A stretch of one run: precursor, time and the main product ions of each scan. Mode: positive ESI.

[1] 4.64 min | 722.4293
[722.4261, 1000]
[621.3091, 599]
[565.2454, 37]
[509.1842, 47]
[453.1212, 13]
[433.1509, 13]
[335.1786, 9]
[279.1154, 7]
[102.1292, 361]
[101.1084, 19]
[60.0842, 9]

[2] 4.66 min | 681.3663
[681.3705, 68]
[622.3121, 24]
[621.3084, 1000]
[565.2474, 390]
[509.1850, 410]
[453.1227, 123]
[397.0605, 20]
[335.1777, 106]
[279.1153, 74]
[271.2065, 62]
[243.1756, 10]
[241.1953, 12]
[223.0526, 57]
[215.1433, 24]

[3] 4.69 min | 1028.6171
[1028.6151, 122]
[638.3362, 337]
[621.3102, 1000]
[565.2462, 86]
[509.1839, 50]
[391.2848, 20]
[335.1772, 13]

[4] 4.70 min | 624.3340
[568.2550, 894]
[567.2547, 340]
[512.1941, 1000]
[511.1907, 644]
[510.1906, 134]
[456.1337, 239]
[455.1295, 200]
[454.1252, 76]
[435.1600, 59]
[399.0645, 33]
[338.1847, 108]
[337.1812, 98]
[336.1788, 103]
[335.1797, 41]
[282.1238, 41]
[281.1154, 81]
[280.1195, 114]
[279.1155, 74]
[274.2166, 36]
[273.2103, 52]
[272.2085, 108]
[271.2055, 67]
[225.0576, 96]
[224.0556, 123]
[223.0527, 105]
[217.1507, 40]
[216.1471, 38]
[215.1411, 32]

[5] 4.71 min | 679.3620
[679.3612, 1000]
[677.1996, 6]
[621.3099, 101]
[565.2433, 19]
[509.1854, 22]
[453.1184, 5]
[59.0635, 107]

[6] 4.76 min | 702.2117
[702.2111, 1000]
[685.1910, 24]
[667.1771, 119]
[651.1435, 17]
[644.2939, 190]
[643.2933, 45]
[519.1396, 31]
[503.1096, 19]
[463.1295, 16]
[445.1192, 351]
[429.0892, 383]
[415.0372, 17]
[371.1014, 564]
[355.0704, 569]
[341.0188, 248]
[324.9895, 9]
[315.0938, 26]
[297.0828, 92]
[281.0513, 158]
[267.0007, 109]
[265.0219, 7]
[223.0638, 125]
[221.0830, 11]
[207.0322, 38]
[184.0734, 78]
[149.0447, 11]
[147.0656, 17]
[73.0504, 12]

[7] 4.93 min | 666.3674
[666.3687, 1000]
[621.3107, 819]
[565.2513, 77]
[509.1849, 100]
[453.1244, 25]
[433.1568, 22]
[335.1726, 19]
[279.1170, 10]
[271.2102, 11]
[223.0510, 10]

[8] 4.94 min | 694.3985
[694.3989, 1000]
[677.4439, 6]
[634.1731, 9]
[621.3114, 18]
[579.5341, 485]
[407.2507, 9]
[369.3376, 6]
[253.2557, 5]
[119.0861, 7]
[74.0986, 73]

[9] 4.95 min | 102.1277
[102.1295, 1000]
[74.0985, 21]
[72.0832, 8]
[60.0842, 266]
[60.0479, 344]
[58.0700, 30]
[57.0736, 7]
[53.0059, 5]

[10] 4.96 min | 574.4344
[574.4384, 1000]
[420.4251, 52]
[88.1128, 52]

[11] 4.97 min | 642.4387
[642.4432, 740]
[625.4664, 142]
[625.4097, 1000]
[625.3564, 57]
[625.3284, 218]
[607.4993, 19]
[607.4697, 37]
[606.4526, 56]
[601.4372, 195]
[589.4998, 55]
[507.4005, 68]
[505.3385, 51]
[467.3752, 82]
[385.3012, 15]
[313.2754, 94]
[119.0827, 41]
[105.0670, 154]

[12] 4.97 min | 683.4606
[683.4628, 1000]
[638.3251, 25]
[623.3174, 476]
[622.3476, 25]
[567.2373, 71]
[293.2004, 17]
[165.0921, 19]
[59.0629, 63]

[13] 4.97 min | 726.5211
[697.5352, 137]
[685.2310, 804]
[644.3085, 92]
[644.2911, 70]
[643.2914, 96]
[641.4706, 215]
[638.4821, 48]
[638.4714, 119]
[514.4670, 107]
[413.2724, 134]
[335.1294, 78]
[185.0745, 128]
[184.0743, 1000]
[88.1125, 271]

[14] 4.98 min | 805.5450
[805.5356, 1000]
[788.5270, 291]
[787.5891, 500]
[770.5308, 45]
[770.5008, 137]
[746.5131, 11]
[746.4882, 108]
[746.4656, 28]
[697.5477, 33]
[622.4930, 83]
[570.3358, 50]
[552.3606, 29]
[552.3296, 78]
[514.3069, 19]
[415.2765, 167]
[415.2562, 17]
[414.2950, 34]
[414.2708, 228]
[413.2750, 110]
[413.2480, 38]
[352.1846, 59]
[334.1772, 67]
[219.1846, 12]
[219.1721, 74]
[186.0665, 17]
[185.1445, 23]
[185.0753, 40]
[184.0750, 47]

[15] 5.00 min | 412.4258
[412.4220, 941]
[395.3906, 1000]
[395.3748, 967]
[325.2830, 84]
[279.2479, 77]
[151.1500, 114]
[147.1177, 169]
[119.0911, 101]
[100.1104, 672]
[88.1140, 795]
[59.0637, 667]

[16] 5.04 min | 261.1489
[201.0576, 254]
[200.9909, 113]
[160.0381, 302]
[159.0291, 201]
[158.9958, 200]
[141.0398, 142]
[141.0075, 47]
[99.9813, 358]
[98.9768, 1000]

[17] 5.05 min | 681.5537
[681.5508, 1000]
[679.3811, 14]
[664.4740, 10]
[639.3376, 13]
[636.3389, 5]
[622.4781, 281]
[622.3188, 13]
[621.4741, 5]
[621.3149, 217]
[565.2486, 41]
[509.1975, 7]
[509.1734, 27]
[498.4845, 150]
[474.4701, 13]
[468.4716, 18]
[335.1762, 16]
[280.2571, 10]
[271.2064, 6]
[59.0647, 7]

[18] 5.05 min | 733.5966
[733.5944, 152]
[675.5438, 1000]
[184.0738, 296]

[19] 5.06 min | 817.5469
[817.5447, 1000]
[800.5433, 19]
[800.5140, 40]
[759.5810, 17]
[757.5446, 55]
[744.4541, 245]
[713.4919, 78]
[713.4551, 10]
[697.5251, 45]
[688.3949, 649]
[638.4530, 18]
[632.3323, 290]
[576.2690, 203]
[558.2740, 7]
[558.2477, 17]
[526.3045, 33]
[526.2850, 32]
[514.4577, 9]
[503.3004, 35]
[503.2717, 20]
[475.2660, 14]
[470.2259, 64]
[444.2194, 19]
[364.1883, 16]
[219.1762, 124]
[184.0738, 16]
[179.1040, 9]
[163.1129, 75]

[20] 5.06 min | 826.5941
[826.5854, 1000]
[809.5195, 30]
[808.5832, 970]
[767.5012, 37]
[643.5102, 26]
[549.4855, 207]
[436.3430, 33]
[391.2798, 26]
[184.0723, 201]

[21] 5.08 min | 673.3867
[615.1805, 774]
[578.0709, 1000]
[184.0734, 847]
[59.0636, 320]

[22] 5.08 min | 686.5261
[686.5167, 330]
[676.5482, 59]
[675.5789, 30]
[675.5415, 1000]
[639.4671, 15]
[638.4510, 565]
[545.4441, 50]
[514.4568, 309]
[474.4720, 79]
[413.2660, 49]
[391.2907, 12]
[184.0735, 322]
[146.9892, 17]
[121.1028, 10]

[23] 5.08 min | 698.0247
[698.0229, 138]
[639.4546, 815]
[638.4489, 1000]
[638.1591, 34]
[515.4660, 402]
[514.4586, 817]
[492.4773, 28]
[475.4692, 17]
[474.4606, 23]
[146.9835, 55]
[86.0965, 20]

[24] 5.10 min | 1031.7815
[1031.7888, 1000]
[697.5371, 41]
[697.5206, 96]
[514.4800, 47]
[104.1111, 85]

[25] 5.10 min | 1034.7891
[1034.7914, 521]
[1031.4387, 46]
[1004.8994, 91]
[972.5538, 67]
[930.5098, 44]
[856.5914, 42]
[786.5408, 60]
[698.5269, 189]
[697.5211, 1000]
[644.2958, 635]
[643.2928, 553]
[639.4760, 18]
[638.4949, 18]
[638.4449, 120]
[514.4724, 138]
[414.2811, 170]
[414.2599, 34]
[413.2805, 44]
[413.2626, 305]

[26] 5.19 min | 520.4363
[520.4323, 1000]
[503.3737, 164]
[503.3398, 328]
[503.3049, 410]
[503.2946, 410]
[351.2892, 445]
[184.0753, 99]
[184.0657, 149]
[177.1136, 97]
[129.1071, 125]
[104.1096, 37]
[88.1202, 103]
[88.1126, 581]

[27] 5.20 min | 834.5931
[834.5855, 1000]
[816.6409, 6]
[816.5843, 266]
[776.5332, 62]
[775.5309, 27]
[775.5067, 35]
[775.4700, 37]
[724.5424, 5]
[723.5562, 54]
[723.5334, 36]
[664.4692, 30]
[540.4688, 85]
[510.4968, 13]
[492.4774, 110]
[474.4716, 29]
[254.2494, 12]
[236.2420, 13]
[236.2323, 7]
[219.1820, 20]
[185.0740, 12]
[184.0760, 66]
[179.1065, 5]

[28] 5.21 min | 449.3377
[449.3399, 1000]
[431.0897, 33]
[419.2328, 40]
[366.2046, 60]
[324.1843, 113]
[271.1237, 13]
[59.0881, 18]
[59.0629, 726]

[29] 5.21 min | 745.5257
[745.5189, 299]
[713.4889, 1000]
[701.6002, 11]
[701.5693, 18]
[701.5528, 16]
[689.3987, 49]
[688.3786, 16]
[687.5361, 13]
[642.4222, 105]
[633.3277, 54]
[220.1783, 42]
[219.1739, 78]
[184.0718, 39]

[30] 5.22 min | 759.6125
[759.6115, 174]
[701.5604, 1000]
[683.5514, 10]
[184.0741, 259]

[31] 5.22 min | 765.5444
[747.5205, 273]
[747.4920, 127]
[746.5103, 55]
[745.5185, 430]
[734.5443, 60]
[734.5184, 72]
[725.5545, 90]
[725.5424, 149]
[724.5479, 293]
[724.5154, 66]
[723.5383, 1000]
[712.5197, 119]
[707.5251, 53]
[701.5684, 106]
[678.5067, 497]
[666.4766, 195]
[664.4607, 332]
[642.4180, 529]
[582.4645, 129]
[582.4206, 321]
[582.3983, 300]
[580.5379, 307]
[579.5325, 96]
[540.4622, 108]
[339.2809, 74]
[314.2766, 71]
[184.0723, 169]
[104.1039, 63]

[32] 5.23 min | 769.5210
[751.5433, 62]
[739.5131, 1000]
[738.9921, 37]
[724.5500, 146]
[723.5574, 36]
[723.5270, 36]
[721.0557, 55]
[720.5201, 109]
[701.5740, 149]
[701.5404, 18]
[665.4739, 70]
[664.4766, 35]
[664.4562, 29]
[628.5107, 68]
[541.4683, 16]
[540.4753, 79]
[519.2947, 15]
[518.2692, 92]
[480.7844, 15]
[383.4016, 53]
[219.1836, 20]
[184.0737, 122]

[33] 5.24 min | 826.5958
[826.5889, 897]
[808.5864, 1000]
[436.3375, 20]
[391.2887, 10]
[184.0733, 214]

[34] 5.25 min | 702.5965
[700.3218, 19]
[684.5508, 70]
[185.0766, 287]
[184.0734, 1000]
[125.0002, 37]
[86.0985, 16]

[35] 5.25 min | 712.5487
[712.5383, 1000]
[702.5657, 40]
[702.5416, 15]
[701.5555, 906]
[695.5248, 19]
[695.5045, 47]
[695.4767, 10]
[677.5165, 24]
[665.4636, 19]
[664.4672, 351]
[653.4776, 75]
[652.4586, 14]
[641.4714, 9]
[540.4767, 243]
[529.4838, 19]
[519.4885, 26]
[518.5014, 47]
[401.2155, 11]
[397.2645, 11]
[239.2375, 12]
[184.0747, 312]
[86.0966, 12]
[59.0633, 30]

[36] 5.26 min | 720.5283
[720.5318, 1000]
[718.2592, 9]
[718.2262, 10]
[703.4677, 9]
[691.5048, 12]
[690.9968, 36]
[680.4351, 19]
[654.4129, 8]
[621.3474, 415]
[558.5033, 6]
[518.4948, 69]
[500.4839, 64]
[461.8013, 12]
[415.1834, 7]
[370.2648, 6]
[346.0070, 7]
[337.1875, 7]
[313.1495, 9]
[280.2612, 10]
[262.2551, 8]
[239.0846, 7]
[185.0761, 8]
[184.0751, 39]
[100.1144, 14]

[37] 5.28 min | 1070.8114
[1070.8053, 1000]
[1053.7019, 32]
[812.0629, 7]
[725.5488, 27]
[724.5588, 7]
[724.5294, 40]
[723.5701, 78]
[723.5315, 13]
[702.5358, 13]
[701.5504, 20]
[680.4302, 19]
[680.4010, 55]
[680.3685, 30]
[680.3437, 11]
[679.4999, 58]
[679.3954, 36]
[664.4882, 32]
[621.3509, 74]

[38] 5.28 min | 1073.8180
[1073.8118, 700]
[724.5552, 142]
[724.5246, 18]
[723.5391, 1000]
[722.4708, 18]
[722.4355, 18]
[683.4866, 11]
[681.4291, 11]
[664.4865, 59]
[664.4612, 92]
[621.3470, 16]
[540.4739, 71]

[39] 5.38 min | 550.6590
[550.6578, 1000]
[403.3523, 122]
[365.2895, 77]
[351.2663, 171]
[337.2678, 74]
[239.1522, 156]
[133.0867, 163]
[100.1128, 40]
[88.1148, 76]
[59.0647, 316]

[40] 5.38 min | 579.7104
[579.7161, 1000]
[562.4888, 596]
[561.4583, 207]
[544.5020, 102]
[544.4796, 350]
[543.5045, 204]
[526.4717, 226]
[526.4512, 50]
[516.4904, 149]
[501.4645, 49]
[462.4024, 329]
[132.1325, 100]
[88.1180, 277]

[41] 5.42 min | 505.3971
[505.3951, 1000]
[470.3800, 302]
[470.3637, 42]
[117.0422, 42]
[59.0639, 499]

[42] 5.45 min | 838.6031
[838.6069, 255]
[820.6081, 25]
[780.5530, 1000]
[778.5332, 11]
[755.5443, 14]
[753.5264, 22]
[184.0736, 122]

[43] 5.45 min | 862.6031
[862.6096, 265]
[804.5508, 1000]
[802.5048, 16]
[802.4760, 15]
[782.5158, 16]
[777.5162, 102]
[775.5540, 18]
[602.5178, 55]
[594.4575, 14]
[593.4764, 10]
[415.2711, 13]
[414.2693, 13]
[260.1531, 12]
[184.0745, 107]

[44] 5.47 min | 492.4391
[492.4394, 463]
[475.2948, 306]
[447.3492, 390]
[429.3775, 243]
[419.2401, 143]
[419.2266, 34]
[411.0848, 17]
[363.1754, 443]
[340.9780, 15]
[308.1973, 29]
[307.1797, 72]
[307.1085, 209]
[251.0423, 104]
[149.0266, 70]
[141.1678, 49]
[102.1293, 1000]
[101.1105, 78]
[101.0691, 25]
[88.1089, 23]
[60.0830, 19]

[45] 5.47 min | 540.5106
[540.5162, 1000]
[523.4807, 50]
[523.3821, 101]
[327.1988, 279]
[88.1129, 21]
[59.0648, 237]

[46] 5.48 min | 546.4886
[529.3939, 422]
[529.3690, 264]
[511.3660, 104]
[487.2847, 101]
[413.2626, 140]
[165.0956, 118]
[100.1157, 1000]
[55.0623, 17]

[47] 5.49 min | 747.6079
[745.2219, 52]
[742.5809, 24]
[742.5394, 72]
[742.5085, 18]
[741.5580, 89]
[730.5297, 60]
[729.5875, 150]
[711.5612, 16]
[693.4470, 47]
[689.5576, 424]
[684.4743, 15]
[683.4899, 43]
[682.4689, 35]
[575.4982, 83]
[491.3700, 16]
[465.3456, 16]
[184.0740, 1000]
[124.9996, 18]

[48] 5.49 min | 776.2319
[776.2302, 1000]
[774.0402, 12]
[754.5251, 18]
[752.5391, 9]
[741.1943, 140]
[730.5381, 26]
[730.5157, 14]
[725.1591, 10]
[717.4413, 114]
[593.4563, 122]
[571.4708, 11]
[519.1375, 40]
[503.1077, 135]
[445.1197, 205]
[429.0876, 205]
[415.0397, 34]
[389.1117, 29]
[371.0998, 380]
[355.0689, 350]
[341.0172, 146]
[297.0839, 45]
[281.0511, 187]
[267.0004, 54]
[223.0627, 52]
[221.0837, 10]
[207.0300, 21]
[184.0746, 25]
[147.0663, 9]

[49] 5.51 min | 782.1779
[757.0060, 214]
[753.4948, 107]
[752.5459, 107]
[752.5119, 80]
[752.4646, 107]
[750.5107, 53]
[747.1813, 53]
[737.5654, 79]
[737.5466, 198]
[736.5511, 79]
[693.4366, 77]
[599.5116, 95]
[502.3327, 65]
[448.1178, 103]
[186.0837, 79]
[185.0781, 309]
[184.0734, 1000]

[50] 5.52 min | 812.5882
[812.5911, 331]
[794.6011, 66]
[794.5700, 10]
[754.5383, 1000]
[753.4567, 13]
[752.5192, 78]
[694.4573, 12]
[569.4641, 10]
[184.0736, 155]

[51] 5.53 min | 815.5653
[804.5683, 226]
[802.5698, 99]
[798.5939, 43]
[798.5375, 393]
[797.6205, 146]
[785.4962, 47]
[785.0294, 47]
[784.5163, 94]
[757.5475, 404]
[756.5508, 163]
[756.4600, 229]
[755.4565, 96]
[752.5541, 58]
[752.5167, 169]
[749.5405, 46]
[743.4448, 46]
[732.5621, 113]
[632.4791, 123]
[632.4586, 116]
[631.4704, 53]
[626.5240, 565]
[625.5148, 59]
[581.4911, 71]
[339.2985, 46]
[233.1911, 446]
[219.1748, 1000]
[184.0734, 246]
[120.0191, 60]

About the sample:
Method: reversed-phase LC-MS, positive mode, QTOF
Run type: pooled QC
Project: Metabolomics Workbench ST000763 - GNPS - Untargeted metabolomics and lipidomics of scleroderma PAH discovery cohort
